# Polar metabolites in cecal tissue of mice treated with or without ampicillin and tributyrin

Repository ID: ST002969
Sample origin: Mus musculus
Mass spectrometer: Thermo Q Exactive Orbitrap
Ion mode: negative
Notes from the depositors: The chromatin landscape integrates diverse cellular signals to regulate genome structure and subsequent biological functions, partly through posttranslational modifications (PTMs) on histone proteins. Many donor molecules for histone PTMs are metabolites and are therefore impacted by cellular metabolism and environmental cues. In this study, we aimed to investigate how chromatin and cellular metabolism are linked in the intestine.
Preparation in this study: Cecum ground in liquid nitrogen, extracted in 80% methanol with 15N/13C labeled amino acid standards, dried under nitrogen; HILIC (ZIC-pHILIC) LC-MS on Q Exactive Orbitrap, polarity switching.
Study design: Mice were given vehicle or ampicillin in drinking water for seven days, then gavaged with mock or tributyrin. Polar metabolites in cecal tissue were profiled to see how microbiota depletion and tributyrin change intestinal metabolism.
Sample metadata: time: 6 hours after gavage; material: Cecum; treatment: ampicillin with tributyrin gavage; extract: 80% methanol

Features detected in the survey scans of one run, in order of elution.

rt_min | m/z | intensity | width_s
4.46 | 808.513 | 2.0e5 | 35
4.46 | 832.510 | 1.7e5 | 37
4.49 | 72.993 | 8.0e4 | 62
4.49 | 100.004 | 5.5e4 | 64
4.49 | 115.015 | 5.4e4 | 35
4.49 | 807.504 | 1.5e5 | 35
4.52 | 349.060 | 9.5e4 | 13
4.52 | 293.176 | 8.8e4 | 211
4.52 | 95.986 | 5.0e4 | 63
4.53 | 839.564 | 2.3e5 | 37
4.53 | 814.558 | 9.0e4 | 29
4.55 | 102.056 | 2.1e5 | 22
4.55 | 127.113 | 1.8e5 | 13
4.55 | 93.009 | 8.2e4 | 6
4.55 | 230.997 | 4.3e4 | 9
4.56 | 784.514 | 1.4e5 | 26
4.56 | 805.489 | 4.8e4 | 33
4.56 | 592.866 | 4.6e4 | 20
4.58 | 175.061 | 4.6e5 | 11
4.58 | 166.054 | 2.8e5 | 66
4.58 | 72.987 | 1.9e5 | 18
4.58 | 171.103 | 1.3e5 | 36
4.58 | 137.941 | 7.2e4 | 40
4.58 | 380.129 | 5.0e4 | 22
4.59 | 806.498 | 7.1e4 | 33
4.59 | 782.499 | 5.3e4 | 27
4.61 | 145.087 | 2.1e5 | 11
4.61 | 61.008 | 1.3e5 | 18
4.61 | 60.978 | 1.1e5 | 7
4.61 | 79.957 | 7.1e4 | 6
4.62 | 763.562 | 2.9e5 | 75
4.62 | 870.588 | 1.9e5 | 114
4.62 | 758.498 | 7.2e4 | 20
4.62 | 872.600 | 5.5e4 | 35
4.62 | 756.555 | 5.4e4 | 109
4.64 | 173.987 | 2.5e5 | 9
4.64 | 105.046 | 2.3e5 | 44
4.64 | 135.068 | 1.2e5 | 28
4.64 | 161.083 | 1.2e5 | 18
4.64 | 162.079 | 1.1e5 | 17
4.64 | 200.094 | 9.9e4 | 31
4.64 | 93.009 | 9.8e4 | 7
4.64 | 123.068 | 9.3e4 | 7
4.64 | 119.062 | 9.3e4 | 39
4.64 | 174.079 | 8.3e4 | 20
4.64 | 212.094 | 7.3e4 | 20
4.64 | 119.036 | 5.3e4 | 9
4.64 | 109.052 | 5.0e4 | 13
4.64 | 169.052 | 4.6e4 | 9
4.64 | 199.074 | 4.5e4 | 11
4.65 | 846.587 | 3.9e5 | 114
4.65 | 465.304 | 2.2e5 | 112
4.65 | 790.550 | 2.0e5 | 24
4.65 | 510.289 | 1.6e5 | 22
4.65 | 603.027 | 9.0e4 | 11
4.65 | 765.571 | 5.6e4 | 66
4.65 | 624.425 | 4.6e4 | 28
4.67 | 209.990 | 9.4e4 | 15
4.67 | 248.096 | 7.5e4 | 13
4.68 | 821.575 | 2.9e5 | 114
4.68 | 813.548 | 2.1e5 | 44
4.68 | 605.024 | 7.6e4 | 9
4.68 | 488.142 | 4.6e4 | 7
4.70 | 135.971 | 4.5e5 | 11
4.70 | 258.117 | 2.1e5 | 22
4.70 | 79.957 | 1.3e5 | 7
4.70 | 200.129 | 1.3e5 | 11
4.70 | 234.114 | 5.3e4 | 11
4.71 | 443.211 | 1.0e5 | 13
4.71 | 785.518 | 8.1e4 | 26
4.71 | 603.354 | 8.0e4 | 16
4.71 | 582.376 | 6.0e4 | 11
4.71 | 593.874 | 5.0e4 | 13
4.73 | 253.051 | 4.3e5 | 11
4.73 | 280.122 | 3.1e5 | 13
4.73 | 114.936 | 1.9e5 | 9
4.73 | 135.945 | 1.8e5 | 44
4.73 | 275.023 | 6.3e4 | 11
4.73 | 261.007 | 5.1e4 | 7
4.73 | 218.049 | 4.6e4 | 18
4.74 | 463.283 | 3.0e5 | 11
4.74 | 730.377 | 2.4e5 | 9
4.74 | 519.144 | 2.0e5 | 13
4.74 | 509.344 | 9.2e4 | 7
4.74 | 594.378 | 7.2e4 | 13
4.74 | 444.333 | 6.2e4 | 11
4.74 | 700.501 | 4.5e4 | 109
4.74 | 598.373 | 4.2e4 | 9
4.76 | 204.124 | 1.2e5 | 11
4.76 | 239.140 | 1.1e5 | 356
4.76 | 149.969 | 1.1e5 | 7
4.76 | 232.065 | 5.2e4 | 9
4.76 | 191.094 | 5.0e4 | 11
4.77 | 577.375 | 3.8e5 | 14
4.77 | 604.326 | 3.1e5 | 11
4.77 | 522.357 | 2.4e5 | 7
4.77 | 702.345 | 2.4e5 | 5
4.77 | 438.271 | 2.2e5 | 9
4.77 | 612.331 | 1.8e5 | 9
4.77 | 590.347 | 1.5e5 | 7
4.77 | 628.326 | 1.4e5 | 9
4.77 | 518.361 | 1.3e5 | 9
4.77 | 492.310 | 9.2e4 | 7
4.77 | 592.364 | 9.1e4 | 18
4.79 | 154.087 | 3.9e5 | 11
4.79 | 99.020 | 3.5e5 | 18
4.79 | 131.036 | 3.5e5 | 9
4.79 | 134.036 | 2.9e5 | 20
4.79 | 186.078 | 2.4e5 | 11
4.79 | 96.057 | 2.3e5 | 11
4.79 | 218.086 | 2.3e5 | 7
4.79 | 72.987 | 1.8e5 | 34
4.79 | 107.038 | 1.6e5 | 9
4.79 | 96.009 | 1.3e5 | 86
4.79 | 93.010 | 1.3e5 | 7
4.79 | 127.001 | 1.2e5 | 9
4.79 | 429.195 | 1.2e5 | 7
4.79 | 177.078 | 1.1e5 | 11
4.79 | 286.622 | 1.1e5 | 9
4.79 | 289.130 | 1.1e5 | 11
4.79 | 409.236 | 1.1e5 | 11
4.79 | 175.098 | 8.5e4 | 9
4.79 | 329.190 | 7.8e4 | 7
4.79 | 163.040 | 7.7e4 | 9
4.79 | 93.035 | 7.1e4 | 7
4.79 | 243.045 | 6.8e4 | 7
4.79 | 97.030 | 6.6e4 | 11
4.79 | 135.056 | 5.9e4 | 11
4.79 | 243.171 | 5.4e4 | 7
4.79 | 238.109 | 5.3e4 | 14
4.79 | 146.055 | 5.0e4 | 22
4.79 | 227.092 | 4.9e4 | 9
4.80 | 492.346 | 4.5e5 | 16
4.80 | 511.274 | 4.5e5 | 9
4.80 | 506.325 | 2.7e5 | 11
4.80 | 524.335 | 1.6e5 | 11
4.80 | 445.296 | 1.4e5 | 5
4.80 | 484.274 | 7.8e4 | 5
4.82 | 241.072 | 4.3e5 | 11
4.82 | 130.041 | 4.3e5 | 11
4.82 | 66.010 | 3.9e5 | 7
4.82 | 118.041 | 3.7e5 | 11
4.82 | 187.061 | 3.7e5 | 9
4.82 | 304.113 | 3.3e5 | 9
4.82 | 216.070 | 3.2e5 | 7
4.82 | 157.052 | 3.0e5 | 11
4.82 | 95.025 | 3.0e5 | 9
4.82 | 171.067 | 2.6e5 | 11
4.82 | 202.054 | 2.5e5 | 7
4.82 | 124.052 | 2.4e5 | 11
4.82 | 279.614 | 2.4e5 | 9
4.82 | 145.087 | 2.3e5 | 7
4.82 | 157.087 | 2.2e5 | 7
4.82 | 138.067 | 2.1e5 | 42
4.82 | 262.096 | 1.9e5 | 9
4.82 | 90.010 | 1.9e5 | 9
4.82 | 162.903 | 1.9e5 | 7
4.82 | 329.233 | 1.9e5 | 9
4.82 | 133.992 | 1.8e5 | 5
4.82 | 110.025 | 1.7e5 | 7
4.82 | 201.077 | 1.6e5 | 9
4.82 | 67.030 | 1.6e5 | 7
4.82 | 151.040 | 1.6e5 | 9
4.82 | 116.026 | 1.5e5 | 9
4.82 | 164.900 | 1.4e5 | 7
4.82 | 173.046 | 1.4e5 | 7
4.82 | 94.041 | 1.2e5 | 9
4.82 | 302.599 | 1.1e5 | 7
4.82 | 185.082 | 1.1e5 | 14
4.82 | 193.054 | 1.1e5 | 5
4.82 | 186.114 | 1.0e5 | 9
4.82 | 211.061 | 9.9e4 | 9
4.82 | 230.997 | 9.5e4 | 7
4.82 | 199.098 | 9.1e4 | 7
4.82 | 204.981 | 8.9e4 | 7
4.82 | 80.026 | 8.6e4 | 7
4.82 | 148.063 | 8.3e4 | 9
4.82 | 214.094 | 8.1e4 | 11
4.82 | 313.238 | 7.8e4 | 7
4.82 | 187.098 | 7.7e4 | 7
4.82 | 125.061 | 7.5e4 | 7
4.82 | 203.093 | 7.3e4 | 9
4.82 | 89.015 | 6.8e4 | 11
4.82 | 152.072 | 6.6e4 | 9
4.82 | 192.981 | 6.0e4 | 11
4.82 | 213.077 | 5.1e4 | 9
4.82 | 100.041 | 4.9e4 | 31
4.82 | 427.180 | 4.9e4 | 5
4.82 | 250.075 | 4.7e4 | 7
4.82 | 231.124 | 4.4e4 | 7
4.82 | 217.108 | 4.4e4 | 7
4.83 | 508.341 | 4.7e5 | 13
4.83 | 462.257 | 4.2e5 | 7
4.83 | 460.284 | 3.8e5 | 9
4.83 | 528.265 | 3.5e5 | 9
4.83 | 461.250 | 3.4e5 | 9
4.83 | 607.350 | 3.1e5 | 11
4.83 | 526.315 | 3.1e5 | 7
4.83 | 504.310 | 3.1e5 | 11
4.83 | 526.351 | 2.7e5 | 9
4.83 | 511.183 | 2.1e5 | 9
4.83 | 593.406 | 2.1e5 | 9
4.83 | 474.262 | 1.7e5 | 7
4.83 | 761.517 | 1.6e5 | 29
4.83 | 591.352 | 1.4e5 | 11
4.83 | 548.263 | 1.3e5 | 7
4.83 | 586.312 | 1.1e5 | 13
4.83 | 593.371 | 1.0e5 | 27
4.85 | 436.283 | 4.0e5 | 11
4.85 | 311.223 | 3.7e5 | 7
4.85 | 205.035 | 3.6e5 | 7
4.85 | 202.109 | 3.4e5 | 9
4.85 | 149.061 | 3.3e5 | 7
4.85 | 99.009 | 3.0e5 | 9
4.85 | 71.014 | 2.9e5 | 9
4.85 | 364.997 | 2.5e5 | 7
4.85 | 173.009 | 2.3e5 | 7
4.85 | 375.185 | 2.2e5 | 7
4.85 | 83.014 | 2.1e5 | 7
4.85 | 164.035 | 1.8e5 | 7
4.85 | 228.161 | 1.5e5 | 7
4.85 | 143.071 | 1.4e5 | 9
4.85 | 57.034 | 1.4e5 | 7
4.85 | 172.098 | 1.3e5 | 9
4.85 | 161.083 | 1.2e5 | 14
4.85 | 328.162 | 1.2e5 | 9
4.85 | 189.113 | 1.2e5 | 7
4.85 | 113.061 | 1.1e5 | 7
4.85 | 309.207 | 1.0e5 | 5
4.85 | 207.086 | 8.4e4 | 7
4.85 | 343.213 | 7.8e4 | 11
4.85 | 159.030 | 7.6e4 | 7
4.85 | 173.118 | 6.9e4 | 11
4.85 | 229.156 | 6.7e4 | 7
4.85 | 255.133 | 6.2e4 | 9
4.85 | 127.076 | 5.3e4 | 11
4.85 | 199.061 | 5.0e4 | 14
4.86 | 643.288 | 4.3e5 | 11
4.86 | 466.294 | 2.7e5 | 9
4.86 | 450.298 | 2.5e5 | 11
4.86 | 572.326 | 2.4e5 | 11
4.86 | 447.312 | 2.1e5 | 9
4.86 | 609.364 | 1.7e5 | 13
4.86 | 645.495 | 1.6e5 | 9
4.86 | 617.272 | 1.4e5 | 7
4.86 | 633.401 | 9.6e4 | 14
4.88 | 342.088 | 3.9e5 | 9
4.88 | 349.002 | 2.2e5 | 9
4.88 | 135.045 | 1.6e5 | 11
4.88 | 236.093 | 1.3e5 | 7
4.88 | 113.036 | 1.0e5 | 13
4.88 | 296.082 | 8.3e4 | 7
4.88 | 285.126 | 4.6e4 | 11
4.89 | 760.514 | 2.7e5 | 31
4.89 | 839.564 | 2.3e5 | 9
4.89 | 513.290 | 2.2e5 | 9
4.89 | 503.299 | 1.7e5 | 13
4.89 | 664.420 | 1.5e5 | 7
4.91 | 214.145 | 1.2e5 | 11
4.91 | 194.049 | 5.6e4 | 9
4.91 | 257.078 | 5.5e4 | 9
4.92 | 496.305 | 2.1e5 | 9
4.92 | 494.362 | 1.3e5 | 13
4.94 | 287.088 | 4.6e5 | 13
4.94 | 172.063 | 1.3e5 | 7
4.94 | 116.025 | 1.1e5 | 7
4.94 | 162.067 | 1.0e5 | 7
4.94 | 213.089 | 6.7e4 | 5
4.94 | 132.075 | 6.6e4 | 24
4.94 | 202.073 | 6.0e4 | 7
4.94 | 164.047 | 6.0e4 | 14
4.94 | 184.063 | 5.7e4 | 5
4.94 | 117.020 | 5.7e4 | 7
4.94 | 166.062 | 4.9e4 | 15
4.94 | 146.055 | 4.6e4 | 5
4.94 | 195.066 | 4.4e4 | 7
4.95 | 742.540 | 1.5e5 | 71
4.95 | 862.556 | 9.6e4 | 16
4.95 | 814.558 | 6.3e4 | 15
4.95 | 561.250 | 5.4e4 | 15
4.97 | 128.010 | 1.6e5 | 29
4.97 | 163.025 | 1.2e5 | 13
4.97 | 277.060 | 5.6e4 | 11
4.97 | 127.051 | 5.5e4 | 24
4.98 | 671.466 | 1.5e5 | 53
4.98 | 829.580 | 9.4e4 | 57
4.98 | 724.529 | 8.5e4 | 64
4.98 | 699.495 | 8.4e4 | 55
4.98 | 855.595 | 7.6e4 | 64
4.98 | 752.557 | 5.5e4 | 42
4.98 | 764.563 | 4.7e4 | 31
5.00 | 288.092 | 5.3e4 | 11
5.01 | 826.561 | 2.3e5 | 62
5.01 | 746.514 | 1.8e5 | 67
5.01 | 844.571 | 1.4e5 | 56
5.01 | 764.523 | 1.1e5 | 69
5.01 | 465.304 | 9.7e4 | 33
5.01 | 776.546 | 8.9e4 | 62
5.01 | 871.591 | 5.8e4 | 49
5.01 | 716.523 | 4.9e4 | 27
5.03 | 61.008 | 1.5e5 | 13
5.03 | 60.978 | 1.2e5 | 9
5.04 | 819.559 | 1.9e5 | 66
5.04 | 749.533 | 1.1e5 | 80
5.04 | 852.577 | 7.9e4 | 64
5.04 | 697.481 | 7.1e4 | 60
5.04 | 744.553 | 6.9e4 | 46
5.04 | 848.600 | 6.4e4 | 58
5.04 | 714.508 | 6.0e4 | 60
5.04 | 695.466 | 4.7e4 | 44
5.04 | 824.545 | 4.3e4 | 16
5.07 | 66.010 | 3.4e5 | 7
5.07 | 121.052 | 3.3e5 | 7
5.07 | 131.036 | 2.6e5 | 7
5.07 | 122.036 | 1.7e5 | 9
5.07 | 111.009 | 1.4e5 | 11
5.07 | 172.063 | 1.2e5 | 7
5.07 | 114.936 | 1.2e5 | 9
5.07 | 144.057 | 1.1e5 | 9
5.07 | 149.047 | 1.1e5 | 7
5.07 | 158.047 | 7.8e4 | 7
5.07 | 162.079 | 7.6e4 | 7
5.07 | 135.031 | 6.4e4 | 7
5.07 | 123.068 | 6.0e4 | 7
5.07 | 200.094 | 5.5e4 | 5
5.07 | 174.078 | 5.3e4 | 5
5.07 | 110.044 | 5.3e4 | 51
5.07 | 84.020 | 4.9e4 | 13
5.07 | 146.055 | 4.2e4 | 7
5.07 | 751.549 | 1.2e5 | 64
5.07 | 673.481 | 7.1e4 | 38
5.07 | 681.297 | 4.6e4 | 44
5.10 | 847.591 | 1.2e5 | 56
5.13 | 850.561 | 7.5e4 | 42
5.13 | 741.528 | 4.7e4 | 51
5.13 | 698.513 | 4.4e4 | 51
5.16 | 328.664 | 4.2e4 | 27
5.16 | 842.556 | 1.4e5 | 66
5.16 | 723.519 | 1.2e5 | 71
5.16 | 774.544 | 7.8e4 | 58
5.16 | 856.604 | 5.6e4 | 47
5.16 | 833.610 | 4.5e4 | 55
5.19 | 285.207 | 4.4e4 | 13
5.19 | 772.528 | 7.4e4 | 51
5.19 | 845.574 | 7.0e4 | 53
5.22 | 121.030 | 1.5e5 | 24
5.22 | 114.936 | 1.2e5 | 27
5.22 | 72.988 | 1.1e5 | 7
5.22 | 870.588 | 1.2e5 | 69
5.22 | 765.527 | 5.6e4 | 53
5.22 | 816.540 | 5.5e4 | 35
5.25 | 832.606 | 9.6e4 | 53
5.28 | 768.550 | 4.7e4 | 53
5.28 | 514.672 | 4.6e4 | 7
5.31 | 60.977 | 1.6e5 | 18
5.31 | 775.547 | 4.9e4 | 42
5.34 | 61.008 | 1.4e5 | 7
5.34 | 160.063 | 4.8e4 | 9
5.34 | 483.151 | 1.5e5 | 33
5.34 | 657.332 | 5.5e4 | 37
5.34 | 528.300 | 5.5e4 | 27
5.37 | 600.325 | 1.6e5 | 36
5.37 | 720.498 | 7.2e4 | 53
5.37 | 445.191 | 4.7e4 | 24
5.40 | 202.109 | 3.7e5 | 29
5.40 | 143.035 | 1.2e5 | 13
5.40 | 458.003 | 4.7e5 | 24
5.40 | 461.997 | 1.4e5 | 26
5.40 | 595.385 | 1.3e5 | 38
5.40 | 477.104 | 6.7e4 | 26
5.43 | 241.072 | 3.4e5 | 31
5.43 | 111.009 | 1.9e5 | 22
5.43 | 72.988 | 1.5e5 | 11
5.43 | 432.981 | 6.3e4 | 20
5.43 | 84.020 | 6.1e4 | 33
5.44 | 460.000 | 4.1e5 | 24
5.46 | 157.051 | 2.7e5 | 11
5.46 | 399.001 | 2.4e5 | 20
5.46 | 144.955 | 2.3e5 | 26
5.46 | 430.984 | 5.8e4 | 22
5.46 | 113.061 | 5.3e4 | 13
5.47 | 598.309 | 2.3e5 | 33
5.47 | 544.963 | 1.8e5 | 22
5.47 | 744.118 | 1.8e5 | 16
5.47 | 459.006 | 7.2e4 | 24
5.47 | 793.019 | 6.3e4 | 13
5.47 | 795.016 | 5.3e4 | 16
5.47 | 484.155 | 4.2e4 | 29
5.49 | 270.125 | 9.8e4 | 26
5.49 | 261.134 | 9.3e4 | 16
5.49 | 269.045 | 8.1e4 | 16
5.49 | 233.039 | 7.0e4 | 24
5.49 | 210.044 | 4.6e4 | 29
5.50 | 749.012 | 1.8e5 | 11
5.50 | 617.273 | 1.7e5 | 27
5.50 | 748.111 | 7.1e4 | 16
5.50 | 461.004 | 6.6e4 | 26
5.50 | 613.032 | 5.5e4 | 16
5.52 | 122.036 | 1.5e5 | 26
5.52 | 173.998 | 1.5e5 | 13
